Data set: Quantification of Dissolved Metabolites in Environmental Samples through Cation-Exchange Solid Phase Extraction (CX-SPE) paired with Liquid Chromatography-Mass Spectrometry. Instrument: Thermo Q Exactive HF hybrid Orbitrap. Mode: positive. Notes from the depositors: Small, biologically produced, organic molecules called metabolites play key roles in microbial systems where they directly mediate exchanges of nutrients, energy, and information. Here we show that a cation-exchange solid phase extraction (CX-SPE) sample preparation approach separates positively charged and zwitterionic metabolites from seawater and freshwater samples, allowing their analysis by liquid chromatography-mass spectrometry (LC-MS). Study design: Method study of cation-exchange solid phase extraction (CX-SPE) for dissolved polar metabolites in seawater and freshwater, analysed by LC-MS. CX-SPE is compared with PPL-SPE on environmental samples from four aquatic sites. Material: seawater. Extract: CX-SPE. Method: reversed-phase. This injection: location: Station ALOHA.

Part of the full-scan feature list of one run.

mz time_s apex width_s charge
221.085 504 1.6e5 3 -
364.089 504 1.6e5 3 -
180.059 504 1.1e5 3 -
304.227 504 8.3e4 4 -
305.117 504 2.1e5 2 -
251.074 504 1.5e5 3 -
280.137 504 1.4e5 3 -
192.583 504 1.2e5 3 -
98.995 504 1.1e5 241 -
265.180 504 9.7e4 4 -
247.133 505 3.4e5 4 1
179.107 505 1.7e5 4 -
241.086 505 1.2e5 6 -
211.169 505 8.9e4 10 -
281.175 506 9.5e4 5 -
263.147 506 9.0e4 3 -
188.563 506 4.5e5 2 -
315.159 506 1.3e5 13 -
255.105 506 2.2e5 3 -
193.159 506 1.0e5 9 -
447.347 507 9.5e4 2 -
267.102 507 4.1e5 3 1
273.254 507 3.1e5 10 1
250.178 507 2.9e5 8 -
305.175 507 1.5e5 3 -
203.060 507 1.1e5 3 -
215.576 508 1.4e5 3 2
124.041 508 1.1e5 5 -
155.991 508 8.2e4 234 -
314.175 508 2.6e5 3 -
291.099 508 1.6e5 3 -
293.121 508 1.4e5 5 -
188.563 509 4.4e5 4 -
245.117 509 2.6e5 5 1
285.149 509 1.8e5 4 -
252.244 509 1.4e5 10 -
305.117 509 1.2e5 3 -
285.112 509 1.2e5 7 -
319.133 509 1.0e5 6 -
211.075 509 3.8e5 3 1
470.233 510 8.3e4 5 -
201.127 510 1.3e5 4 -
253.086 510 1.1e5 4 -
105.034 511 1.3e5 3 -
281.117 511 2.0e5 5 1
343.154 511 1.1e5 4 -
275.074 511 9.5e4 2 -
331.133 512 1.1e5 6 -
221.117 512 8.1e4 3 -
188.055 512 1.1e5 3 -
188.563 512 3.8e5 2 2
172.170 512 3.8e5 4 -
235.133 512 9.8e4 7 -
201.560 512 8.1e4 10 -
225.091 513 1.8e5 7 1
191.107 514 3.8e5 6 1
375.123 514 1.1e5 3 -
275.201 514 1.0e5 6 -
208.568 514 1.7e5 5 -
188.563 514 4.4e5 11 -
246.149 514 1.7e5 3 -
124.041 514 1.3e5 8 -
153.033 515 8.3e4 260 -
199.169 515 8.7e4 5 -
311.185 516 4.7e5 3 1
284.041 516 3.4e5 12 1
376.270 516 2.1e5 5 -
295.227 516 1.7e5 7 1
287.164 516 1.7e5 6 -
297.112 516 1.3e5 4 -
325.143 516 1.2e5 3 -
345.170 516 8.6e4 8 -
217.122 516 1.8e5 6 -
247.133 516 4.1e5 3 1
279.102 516 1.4e5 4 -
277.216 516 9.7e4 5 -
271.003 517 1.3e5 9 -
245.175 517 3.6e5 3 1
365.175 517 1.4e5 3 -
227.164 517 1.2e5 3 -
183.091 518 1.7e5 3 -
203.604 518 1.5e5 3 -
231.138 518 1.4e5 38 -
259.133 518 3.5e5 6 1
337.220 519 1.2e5 3 -
450.140 519 2.8e5 4 1
291.136 520 1.7e5 3 1
478.171 520 1.7e5 5 1
331.248 520 1.6e5 3 1
124.041 520 1.2e5 10 -
299.128 520 1.2e5 5 -
293.081 521 8.6e4 2 -
253.122 521 1.2e5 3 -
211.169 521 9.7e4 4 -
277.180 522 2.3e5 3 -
281.175 522 1.5e5 3 -
219.607 522 2.0e5 3 -
199.094 522 9.5e4 3 -
262.144 522 8.3e4 3 -
183.080 523 1.6e5 4 -
273.185 523 1.5e5 4 -
265.086 523 1.4e5 3 -
339.054 523 1.0e5 3 -
209.060 523 2.4e5 3 -
180.066 523 2.3e5 3 2
200.579 523 1.6e5 3 -
216.554 523 1.0e5 2 -
318.110 523 9.6e4 3 -
222.503 523 9.4e4 12 -
293.057 523 8.6e4 3 -
380.081 523 5.2e5 3 1
238.123 523 5.1e5 3 1
294.588 523 3.7e5 2 2
197.060 523 2.7e5 3 2
281.117 523 2.1e5 7 1
196.041 523 1.8e5 3 -
294.596 523 1.5e5 3 -
274.082 523 1.3e5 3 -
343.296 523 1.2e5 4 -
229.081 523 1.2e5 3 -
327.123 523 1.1e5 7 -
547.143 523 9.5e4 2 -
229.122 523 8.6e4 12 -
301.122 523 8.5e4 3 -
194.554 524 1.4e5 3 -
354.206 524 1.0e5 2 -
210.564 524 9.6e4 3 -
222.505 524 8.2e4 11 -
265.122 524 1.8e5 3 -
334.075 524 1.6e5 3 -
233.117 524 1.5e5 4 -
382.259 524 8.7e4 4 -
165.070 524 8.4e4 6 -
283.133 524 1.8e5 3 -
307.110 524 8.2e4 5 -
368.259 524 2.1e5 5 1
227.143 524 1.1e5 3 -
474.141 524 8.4e4 4 -
215.594 525 4.7e5 6 2
261.149 525 3.4e5 5 1
245.117 525 2.0e5 4 1
188.563 525 4.1e5 12 -
195.081 525 1.8e5 6 -
333.264 525 5.7e5 3 1
391.284 525 1.9e5 41 -
315.253 525 1.1e5 3 -
279.232 526 2.3e5 4 1
239.070 526 1.8e5 3 -
355.246 526 1.0e5 3 -
149.060 526 9.4e4 6 -
297.243 526 3.1e5 3 -
227.135 526 2.8e5 3 2
196.052 526 9.9e4 3 -
204.583 526 8.1e4 3 -
373.086 526 5.8e5 3 1
167.070 526 2.9e5 5 -
187.047 526 1.9e5 3 2
269.118 526 1.7e5 3 1
105.034 526 1.3e5 4 -
332.060 526 1.1e5 3 -
275.068 527 8.1e4 3 -
295.133 527 1.8e5 9 1
229.180 527 1.8e5 3 -
335.128 527 1.1e5 4 -
232.551 527 9.0e4 3 -
342.191 528 1.9e5 3 -
124.041 528 1.1e5 6 -
319.191 529 1.1e5 11 -
265.122 529 9.4e4 3 -
235.112 530 1.9e5 5 1
279.102 530 1.3e5 3 -
314.139 530 8.7e4 3 -
261.185 530 8.6e4 8 -
399.210 531 1.5e5 3 1
275.278 531 1.4e5 8 -
293.117 531 8.5e4 3 -
325.051 531 9.7e4 3 -
320.095 531 9.0e4 3 -
348.127 531 1.7e5 3 -
331.191 531 1.3e5 7 -
303.069 532 1.2e5 3 -
230.248 532 1.1e5 8 -
124.041 532 1.0e5 4 -
194.554 532 1.1e5 6 -
249.131 533 5.2e5 3 1
271.133 533 2.3e5 4 1
253.126 533 1.8e5 3 -
271.097 533 1.7e5 4 1
362.106 534 8.1e4 3 -
287.128 534 1.2e5 4 -
339.153 535 1.8e5 6 -
215.576 535 9.8e4 3 -
314.175 535 8.2e4 3 -
251.107 536 3.8e5 3 1
261.058 536 1.6e5 3 -
308.259 536 1.1e5 12 -
474.210 537 2.8e5 7 1
239.107 537 3.5e5 3 1
192.096 538 3.8e5 3 -
359.243 538 2.1e5 3 1
193.102 538 1.4e5 2 -
387.163 538 1.1e5 3 -
428.189 538 8.6e4 2 -
362.124 538 8.6e4 8 -
135.097 538 4.2e5 3 1
313.179 538 1.5e5 3 -
315.188 538 1.2e5 2 -
124.041 538 1.2e5 10 -
102.092 538 2.0e5 12 -
223.112 538 9.4e4 6 -
245.154 539 1.2e5 8 -
273.149 539 1.8e5 15 1
241.122 539 9.0e4 3 -
207.174 539 1.2e5 5 -
207.607 540 8.8e4 3 -
219.117 540 5.1e5 3 1
188.564 540 3.7e5 4 -
311.128 540 9.6e4 5 -
319.133 540 2.2e5 4 1
315.196 540 1.2e5 4 -
222.583 541 5.8e5 3 2
181.557 541 1.4e5 3 -
210.056 541 1.1e5 3 -
403.133 541 1.0e5 4 1
382.238 541 9.3e4 3 -
195.070 541 4.1e5 3 2
367.086 541 3.5e5 3 1
267.196 541 2.5e5 8 1
300.160 541 1.2e5 5 -
249.185 541 1.2e5 14 -
215.583 541 9.4e4 2 -
247.169 541 1.5e5 5 -
194.081 541 9.8e4 3 -
253.126 542 3.1e5 3 1
105.034 542 1.5e5 3 -
208.057 542 1.3e5 3 -
298.184 542 8.6e4 3 -
223.075 542 1.5e5 3 -
343.133 543 1.2e5 3 -
437.044 543 1.0e5 6 -
285.112 543 1.3e5 3 -
255.102 544 3.3e5 4 1
124.042 544 1.0e5 2 -
188.563 544 3.9e5 5 -
287.164 544 2.1e5 16 -
239.107 544 1.5e5 5 -
344.153 545 1.2e5 3 -
275.128 545 1.3e5 4 1
436.122 545 3.2e5 2 1
295.133 545 2.0e5 5 -
515.095 545 1.4e5 3 -
458.103 545 8.4e4 2 -
251.107 546 1.4e5 4 -
208.615 546 8.6e4 4 -
221.575 546 9.4e4 3 -
209.190 547 1.7e5 5 1
263.107 547 5.6e5 3 1
111.021 547 4.2e5 119 -
376.260 547 1.5e5 3 1
272.222 547 1.4e5 4 -
421.318 547 1.0e5 3 -
393.286 548 2.4e5 3 1
267.196 548 2.6e5 3 1
272.259 548 9.3e4 7 -
158.981 548 1.1e5 353 -
271.097 549 9.2e4 6 -
277.122 549 1.5e5 4 1
460.212 550 1.0e5 3 1
284.222 550 4.7e5 5 1
267.138 550 1.5e5 4 1
259.191 550 1.1e5 3 -
210.612 550 1.0e5 2 -
229.123 550 9.9e4 5 -
188.563 551 3.9e5 10 -
102.092 551 2.1e5 47 -
306.207 551 1.4e5 4 1
234.185 551 8.6e4 6 -
124.042 551 9.3e4 2 -
339.153 552 3.6e5 4 1
334.234 552 1.0e5 5 -
476.250 552 1.7e5 3 1
303.159 552 1.5e5 4 -
289.176 552 1.2e5 4 -
448.218 553 3.7e5 3 1
331.133 553 2.3e5 6 1
440.171 553 1.8e5 5 1
431.192 553 1.4e5 3 -
453.174 553 1.1e5 4 -
295.191 553 2.3e5 4 1
309.112 554 1.2e5 2 -
269.117 554 1.8e5 3 1
275.164 554 1.8e5 7 1
251.107 554 1.6e5 3 1
257.154 554 1.1e5 6 -
253.086 555 2.4e5 3 1
124.041 556 1.2e5 3 -
217.122 557 2.4e5 3 1
285.149 557 1.5e5 4 -
188.563 557 3.7e5 2 -
289.144 557 2.1e5 5 1
333.206 557 1.1e5 10 -
283.133 558 2.1e5 4 1
265.122 558 1.5e5 3 -
307.133 558 8.2e4 8 -
298.144 558 1.4e5 3 -
311.222 558 1.4e5 3 -
460.194 558 1.5e5 6 1
293.211 558 9.7e4 4 -
356.280 558 8.4e4 3 -
188.563 559 3.6e5 3 -
261.091 559 1.2e5 3 1
124.041 559 1.1e5 8 -
249.128 559 8.1e4 4 -
243.138 560 2.4e5 3 1
498.176 561 1.2e5 5 -
272.259 561 4.4e5 4 1
265.180 561 1.1e5 3 -
304.191 563 1.7e5 4 1
278.248 563 2.5e5 10 -
243.196 563 2.0e5 3 -
247.169 564 4.8e5 5 1
141.014 564 9.8e4 333 -
188.563 565 4.1e5 4 -
142.034 565 1.3e5 204 -
341.117 565 8.2e4 3 -
348.217 565 3.3e5 3 1
303.159 565 1.7e5 6 1
202.070 566 5.8e5 3 2
188.563 566 3.8e5 2 -
170.096 566 2.4e5 4 -
408.112 566 1.9e5 3 1
222.104 566 1.7e5 3 -
210.056 566 1.2e5 2 -
382.238 566 1.1e5 3 -
194.081 566 8.3e4 3 -
403.133 566 1.1e5 3 -
382.057 566 4.5e5 5 1
95.050 566 3.5e5 64 -
216.096 566 1.3e5 147 -
288.253 567 2.2e5 4 1
188.563 568 3.8e5 7 -
392.243 568 3.3e5 3 1
301.180 568 3.0e5 4 1
488.226 568 2.8e5 6 -
472.212 568 1.4e5 4 -
437.175 568 1.1e5 4 1
124.041 569 1.1e5 9 -
275.201 569 1.5e5 4 1
436.270 570 1.4e5 3 1
299.128 570 9.2e4 4 -
410.160 570 8.3e4 4 -
94.546 571 1.4e5 54 -
410.052 571 1.2e5 3 -
265.180 571 8.2e4 5 -
229.159 572 1.3e5 4 -
275.164 572 1.3e5 6 1
124.042 573 1.1e5 3 -
251.143 573 1.4e5 5 -
289.180 573 1.2e5 24 1
342.207 573 1.2e5 3 -
279.138 573 5.3e5 3 1
267.091 573 1.4e5 4 -
430.202 574 2.8e5 4 1
259.133 574 2.6e5 3 1
223.064 574 1.3e5 3 -
514.317 575 2.6e5 3 1
289.144 575 1.2e5 3 -
247.596 575 1.2e5 3 2
214.253 575 9.4e4 4 -
241.216 575 8.2e4 4 -
119.086 575 1.4e5 3 -
268.110 575 1.2e5 3 2
281.139 575 8.9e4 3 -
437.194 575 3.6e5 3 1
303.196 576 1.4e5 5 1
124.041 576 1.1e5 4 -
299.164 576 1.2e5 6 -
440.171 576 8.6e4 5 -
222.583 577 5.8e5 3 2
305.115 577 1.1e5 3 -
251.164 577 2.2e5 3 -
202.070 577 9.2e4 4 -
352.155 578 1.1e5 4 -
277.216 578 9.1e4 6 -
231.138 578 1.8e5 5 1
402.109 578 1.1e5 3 -
140.015 578 8.7e4 336 -
140.021 579 4.7e5 361 -
297.073 579 1.8e5 4 1
219.113 579 1.8e5 3 -
562.287 579 1.0e5 3 1
517.229 579 9.3e4 3 1
188.563 579 3.8e5 4 -
534.255 579 2.6e5 3 1
273.206 579 8.3e4 2 -
184.003 581 1.2e5 382 -
327.159 581 1.4e5 3 1
124.041 581 1.0e5 6 -
261.185 581 8.3e4 4 -
256.227 582 1.1e5 7 -
